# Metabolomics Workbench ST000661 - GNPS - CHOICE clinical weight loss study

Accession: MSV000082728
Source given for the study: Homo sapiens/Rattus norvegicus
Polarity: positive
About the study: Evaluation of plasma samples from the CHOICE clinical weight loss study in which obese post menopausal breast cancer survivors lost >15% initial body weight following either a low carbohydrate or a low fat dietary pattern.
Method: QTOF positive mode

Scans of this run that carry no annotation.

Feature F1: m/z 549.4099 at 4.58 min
[549.411 100]
[489.218 24]
[377.094 14]
[133.104 10]
[267.207 8]
[345.259 7]
[147.020 7]
[199.148 6]
[332.252 6]
[223.148 5]
[283.202 5]
[173.130 4]
[493.358 4]
[265.196 4]
[263.184 4]
[137.096 4]
[433.158 4]
[143.089 4]
[377.117 3]
[279.214 3]
[197.136 3]
[195.037 3]

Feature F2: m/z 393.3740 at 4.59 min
[149.023 100]
[109.101 36]
[167.034 19]
[195.032 15]
[151.035 14]
[67.058 11]
[376.263 9]
[115.081 8]
[279.161 6]
[217.020 6]
[199.139 5]
[116.969 5]
[310.175 5]
[121.035 4]
[196.038 4]
[169.039 4]
[350.982 4]
[69.092 3]
[69.074 2]

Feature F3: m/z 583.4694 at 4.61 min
[583.467 100]
[371.054 76]
[195.036 74]
[389.067 40]
[565.084 16]
[329.025 11]
[116.969 10]
[297.120 4]
[134.978 4]
[581.607 3]
[147.117 3]
[353.047 3]
[565.254 2]
[195.059 2]

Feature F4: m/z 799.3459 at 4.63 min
[411.047 100]
[217.018 63]
[605.077 33]
[587.054 27]
[781.088 18]
[195.036 6]
[799.336 5]
[702.045 5]
[758.112 3]
[393.031 3]
[605.315 3]
[605.340 2]
[604.036 2]

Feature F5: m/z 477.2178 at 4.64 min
[417.158 100]
[335.176 43]
[305.037 28]
[223.050 23]
[361.096 23]
[147.024 15]
[215.150 15]
[335.192 13]
[271.204 12]
[159.080 11]
[279.110 10]
[213.167 6]
[131.085 5]
[147.119 4]
[271.212 3]
[215.129 3]

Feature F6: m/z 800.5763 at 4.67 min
[800.579 100]
[782.571 91]
[184.073 27]
[180.147 3]
[643.293 2]

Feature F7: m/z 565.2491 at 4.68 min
[565.248 100]
[509.186 68]
[223.052 22]
[453.124 21]
[371.055 17]
[279.114 13]
[335.178 10]
[271.206 7]
[195.037 5]
[397.062 5]
[215.143 4]
[241.062 3]
[329.007 3]
[297.126 2]
[243.174 2]
[205.041 2]
[159.079 2]
[175.015 2]
[377.090 2]
[213.166 1]
[147.116 1]
[193.040 1]

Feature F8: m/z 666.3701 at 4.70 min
[666.369 100]
[621.310 100]
[509.185 13]
[565.247 9]
[453.122 3]
[433.154 3]
[271.205 2]

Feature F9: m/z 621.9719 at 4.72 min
[509.188 100]
[565.249 61]
[453.125 39]
[223.052 32]
[279.115 23]
[335.177 23]
[271.206 16]
[433.156 15]
[510.190 13]
[566.253 11]
[397.063 9]
[215.143 8]
[377.092 4]
[321.031 4]
[241.063 4]
[297.126 4]
[147.118 4]
[244.998 4]
[159.081 4]
[205.042 3]
[454.132 3]
[243.175 3]

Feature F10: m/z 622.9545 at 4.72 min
[510.190 100]
[566.254 77]
[509.186 37]
[454.128 30]
[223.053 27]
[279.116 18]
[280.120 17]
[336.183 16]
[453.124 16]
[565.252 13]
[434.163 13]
[224.056 13]
[272.210 11]
[335.181 10]
[271.208 10]
[433.154 9]
[511.196 8]
[397.060 6]
[567.265 5]
[216.147 5]
[215.143 5]
[241.062 4]

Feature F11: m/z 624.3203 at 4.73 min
[624.323 100]
[568.259 15]
[512.194 14]
[511.193 13]
[567.255 5]
[456.132 5]
[455.129 4]
[223.052 3]
[510.189 3]
[224.055 3]
[454.131 3]
[225.058 3]
[435.163 2]
[336.181 2]
[280.120 2]
[279.118 2]
[337.185 2]
[273.216 2]
[272.213 2]
[281.122 2]
[566.262 2]
[622.333 2]

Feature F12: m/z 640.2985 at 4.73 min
[623.319 100]
[511.194 19]
[567.256 18]
[622.316 12]
[510.191 11]
[566.251 6]
[455.130 4]
[454.127 3]
[336.181 3]
[223.053 3]
[224.055 2]
[280.119 2]
[509.189 2]

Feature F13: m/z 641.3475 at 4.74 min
[624.323 100]
[623.322 18]
[512.196 14]
[641.344 13]
[568.258 13]
[511.191 12]
[567.260 6]
[510.189 5]
[456.138 3]
[455.135 3]
[337.182 3]
[282.127 2]
[454.130 2]

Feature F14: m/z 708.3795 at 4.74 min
[708.382 100]
[621.312 13]
[88.078 11]
[706.157 4]
[509.200 3]
[184.074 3]
[706.201 1]
[565.254 1]
[87.055 1]

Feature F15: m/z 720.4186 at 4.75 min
[720.419 100]
[100.114 13]
[621.305 9]
[184.076 8]
[718.022 4]
[326.093 3]
[660.267 2]
[325.088 2]
[702.557 2]
[185.084 2]
[659.251 1]
[99.093 1]
[367.098 1]
[83.088 1]
[660.300 1]

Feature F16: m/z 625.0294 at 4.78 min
[565.245 100]
[512.193 71]
[568.257 44]
[431.110 33]
[476.943 23]
[237.084 20]
[565.039 19]
[195.033 18]
[519.750 12]
[206.047 8]
[456.142 6]
[271.211 4]

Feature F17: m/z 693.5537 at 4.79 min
[693.550 100]
[184.073 39]
[621.313 12]
[185.076 5]
[186.076 3]
[73.079 2]
[565.251 2]
[125.001 2]
[633.417 2]
[582.222 2]
[691.340 2]
[86.101 1]
[691.396 1]
[633.449 1]
[552.487 1]
[509.191 1]

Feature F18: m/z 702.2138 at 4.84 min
[702.217 100]
[355.073 65]
[429.092 61]
[445.119 60]
[371.101 48]
[341.016 37]
[667.188 32]
[281.055 27]
[266.998 23]
[297.085 22]
[371.114 20]
[223.065 15]
[184.073 13]
[207.038 7]
[147.064 6]
[315.090 6]
[453.119 4]
[221.087 4]
[265.018 3]
[223.049 2]
[685.203 2]
[651.138 2]

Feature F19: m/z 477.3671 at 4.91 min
[195.038 100]
[59.068 5]

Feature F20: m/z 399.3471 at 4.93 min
[338.965 100]
[381.355 62]
[339.034 58]
[338.984 50]
[129.054 41]
[299.166 39]
[255.193 38]
[111.044 26]
[195.041 25]
[85.114 25]
[279.016 23]
[256.961 22]
[381.183 18]
[165.177 17]
[255.212 14]
[101.059 14]
[176.930 12]
[129.065 10]
[339.068 8]
[59.072 7]
[225.091 7]
[199.092 6]

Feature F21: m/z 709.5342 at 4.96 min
[709.525 100]
[650.453 28]
[526.458 20]
[515.303 2]
[146.982 1]
[86.097 1]
[149.133 1]

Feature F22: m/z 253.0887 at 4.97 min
[195.036 100]
[116.968 76]
[59.063 43]
[134.978 7]
[88.938 5]
[114.954 4]
[253.088 3]
[152.986 2]

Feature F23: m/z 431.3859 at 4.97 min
[237.084 100]
[195.035 67]
[116.969 27]
[134.984 3]
[165.091 2]

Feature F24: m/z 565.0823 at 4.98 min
[371.054 100]
[195.036 28]
[329.006 19]
[565.082 9]
[310.995 5]
[116.969 5]
[268.951 3]
[353.045 3]

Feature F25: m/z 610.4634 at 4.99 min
[431.388 100]
[165.091 31]
[431.411 14]
[355.066 10]
[267.000 8]
[221.083 6]
[577.122 5]
[180.083 4]
[371.107 4]
[221.093 3]
[195.033 3]
[186.101 3]
[582.259 2]
[430.032 2]

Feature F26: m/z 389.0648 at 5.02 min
[195.036 100]
[116.968 39]
[371.054 17]
[389.067 6]
[134.978 5]
[152.989 3]
[329.006 3]

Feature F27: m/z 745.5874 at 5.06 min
[745.582 100]
[184.072 63]
[514.453 51]
[715.508 28]
[514.472 22]
[713.501 21]
[638.457 20]
[463.335 10]
[638.436 8]
[562.467 8]
[146.981 6]
[514.496 5]
[280.267 4]
[219.176 3]
[163.114 3]
[474.474 2]

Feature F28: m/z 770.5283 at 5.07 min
[770.531 100]
[184.074 18]
[697.523 7]
[639.495 7]
[184.091 3]

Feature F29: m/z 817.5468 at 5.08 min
[817.558 100]
[688.398 94]
[219.176 31]
[744.463 29]
[576.269 23]
[470.228 17]
[163.112 14]
[632.341 13]
[503.290 12]
[697.531 11]
[526.288 9]
[470.252 9]
[632.323 8]
[800.514 8]
[475.294 8]
[731.515 5]
[196.040 5]
[444.222 4]
[757.466 4]
[757.534 4]
[757.578 4]
[364.187 4]

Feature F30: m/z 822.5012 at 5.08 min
[184.074 100]
[639.505 29]
[219.177 29]
[804.562 11]
[479.221 8]

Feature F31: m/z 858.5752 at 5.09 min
[858.585 100]
[798.478 13]
[773.494 5]
[184.075 4]
[773.530 3]
[306.994 3]
[798.500 3]
[59.064 3]
[697.529 2]
[638.461 1]

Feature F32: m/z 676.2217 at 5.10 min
[184.073 100]
[124.999 7]
[185.075 7]
[657.531 5]
[616.185 3]
[658.529 2]
[673.420 2]

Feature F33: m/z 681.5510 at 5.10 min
[681.554 100]
[622.484 39]
[621.306 30]
[498.480 17]
[509.182 11]
[565.245 9]
[498.499 6]
[492.479 4]
[639.314 4]
[453.122 4]
[335.178 4]
[271.203 3]
[468.479 3]
[433.153 3]
[639.342 2]
[331.126 2]
[279.104 2]
[223.055 1]
[509.204 1]
[215.143 1]
[474.454 1]

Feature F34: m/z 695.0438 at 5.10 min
[474.469 100]
[492.479 86]
[654.428 77]
[475.475 67]
[280.265 53]
[493.475 53]
[655.428 35]
[692.821 25]
[86.099 25]
[665.482 24]
[449.286 23]
[665.507 21]
[610.400 18]
[611.403 13]
[236.236 13]
[492.507 12]
[418.208 11]
[669.464 11]
[83.088 9]
[445.464 9]
[237.226 8]
[281.266 8]

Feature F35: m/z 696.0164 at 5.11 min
[475.473 100]
[694.511 71]
[474.473 54]
[638.454 32]
[638.482 32]
[514.491 28]
[493.481 28]
[655.415 21]
[492.481 14]
[265.267 14]
[666.474 11]
[280.265 10]

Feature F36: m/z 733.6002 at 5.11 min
[675.543 100]
[184.073 41]
[414.298 3]

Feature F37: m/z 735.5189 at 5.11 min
[735.525 100]
[697.530 56]
[677.558 53]
[705.515 39]
[514.469 38]
[638.456 19]
[714.478 18]
[676.469 13]
[675.992 10]
[184.077 6]
[430.223 6]
[697.566 5]
[677.588 5]
[654.437 5]
[185.076 4]
[676.530 3]
[638.432 2]
[184.083 2]
[184.071 2]
[162.948 1]

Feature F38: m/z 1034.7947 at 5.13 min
[697.529 100]
[1034.799 62]
[638.454 20]
[514.463 5]

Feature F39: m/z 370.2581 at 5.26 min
[370.261 100]
[361.259 28]
[162.948 22]
[222.019 17]
[118.920 14]
[136.934 10]
[262.252 10]

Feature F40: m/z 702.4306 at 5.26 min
[184.074 100]
[185.077 17]
[125.001 4]
[684.552 3]

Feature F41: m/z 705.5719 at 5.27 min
[705.573 100]
[184.074 32]
[185.076 13]
[186.078 13]
[632.332 3]
[219.179 3]
[187.079 3]
[124.999 2]
[163.112 1]
[188.086 1]
[127.005 1]

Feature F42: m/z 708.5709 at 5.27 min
[708.572 100]
[649.496 28]
[525.499 17]
[501.491 5]
[184.072 3]
[520.495 2]
[494.475 2]
[349.279 2]
[525.531 2]
[495.496 1]
[524.512 1]
[648.480 1]

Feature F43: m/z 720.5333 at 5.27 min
[720.535 100]
[500.485 16]
[518.497 13]
[690.998 6]
[680.425 6]
[718.255 2]
[461.789 2]
[280.271 1]
[262.249 1]
[650.414 1]
[361.257 1]
[636.424 1]
[346.017 1]
[86.099 1]
[280.258 1]
[184.070 1]
[184.087 1]

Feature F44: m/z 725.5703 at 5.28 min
[666.476 100]
[542.484 61]
[540.478 55]
[664.472 30]
[541.479 20]
[665.463 15]
[723.240 9]
[665.487 9]
[184.074 6]
[502.491 4]
[723.539 4]
[184.087 3]
[500.485 3]

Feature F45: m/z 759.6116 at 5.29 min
[701.561 100]
[184.073 28]
[683.553 2]

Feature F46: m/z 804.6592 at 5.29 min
[804.661 100]
[184.073 22]
[104.108 5]
[723.526 3]
[720.554 3]
[723.567 2]
[745.473 2]
[720.536 2]
[707.519 2]
[185.079 2]
[774.546 1]
[721.372 1]
[125.000 1]
[720.521 1]

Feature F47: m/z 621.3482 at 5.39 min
[621.345 100]
[509.185 11]
[427.010 11]
[565.247 8]
[603.026 6]
[415.181 5]
[324.906 3]
[453.115 3]
[335.180 2]
[279.118 2]
[223.054 2]
[295.142 2]
[232.983 2]
[271.207 1]
[239.082 1]
[433.152 1]
[337.197 1]
[507.586 1]
[453.132 1]
[397.083 1]
[173.038 1]
[281.131 1]

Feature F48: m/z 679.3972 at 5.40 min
[184.073 100]
[59.065 90]
[677.199 46]
[185.072 43]
[621.338 20]
[217.014 16]
[225.065 8]
[86.096 5]

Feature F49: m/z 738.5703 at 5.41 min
[721.523 100]
[711.540 71]
[184.074 57]
[186.075 16]
[185.079 16]
[179.178 16]
[146.981 11]
[736.211 8]

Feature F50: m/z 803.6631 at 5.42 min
[803.664 100]
[744.470 47]
[620.475 47]
[184.073 31]
[619.476 9]
[598.492 7]
[743.456 7]
[146.982 5]
[785.632 2]

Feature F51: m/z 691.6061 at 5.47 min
[184.073 100]
[185.076 30]
[186.077 14]
[673.558 4]
[125.001 3]

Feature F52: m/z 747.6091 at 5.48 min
[689.559 100]
[184.074 64]
[747.605 52]
[688.503 3]
[575.490 2]

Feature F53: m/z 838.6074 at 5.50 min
[780.555 100]
[838.606 48]
[753.531 22]
[184.074 18]
[741.526 11]
[619.478 8]
[694.455 3]
[570.469 3]
[802.511 2]
[778.107 2]

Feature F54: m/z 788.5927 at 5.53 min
[730.540 100]
[788.595 18]
[184.073 16]
[594.490 2]

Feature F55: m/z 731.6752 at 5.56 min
[184.074 100]
[185.076 27]
[729.225 7]
[125.000 4]

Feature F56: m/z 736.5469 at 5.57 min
[736.546 100]
[595.474 37]
[547.474 13]
[553.479 6]
[184.073 3]
[677.463 3]
[508.344 3]
[734.188 2]
[449.259 2]
[185.077 1]
[595.518 1]
[502.318 1]
[397.236 1]
[370.258 1]

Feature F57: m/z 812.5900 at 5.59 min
[754.539 100]
[812.601 27]
[184.073 25]
[752.524 13]
[693.447 5]
[752.564 4]
[502.325 4]
[627.540 4]
[569.448 3]
[593.487 3]

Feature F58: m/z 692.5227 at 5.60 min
[692.521 100]
[184.073 53]

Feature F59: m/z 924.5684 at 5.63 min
[730.538 100]
[924.568 23]
[184.073 11]

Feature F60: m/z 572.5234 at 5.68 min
[572.526 100]
[554.515 64]
[429.376 56]
[165.091 45]
[282.277 29]
[447.375 27]
[264.264 23]
[526.416 13]
[282.287 12]
[554.415 7]
[300.286 5]
[292.294 2]
[60.053 2]

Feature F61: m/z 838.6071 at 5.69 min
[780.557 100]
[838.600 28]
[184.074 19]
[778.527 7]
[502.328 5]
[578.525 5]
[820.646 2]

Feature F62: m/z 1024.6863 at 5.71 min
[830.571 100]
[1024.681 23]
[1006.677 18]
[520.510 13]
[184.074 7]
[844.617 6]
[264.266 5]
[862.624 3]
[538.516 2]

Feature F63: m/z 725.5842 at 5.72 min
[666.485 100]
[542.490 66]
[723.265 3]
[723.237 2]
[146.981 2]
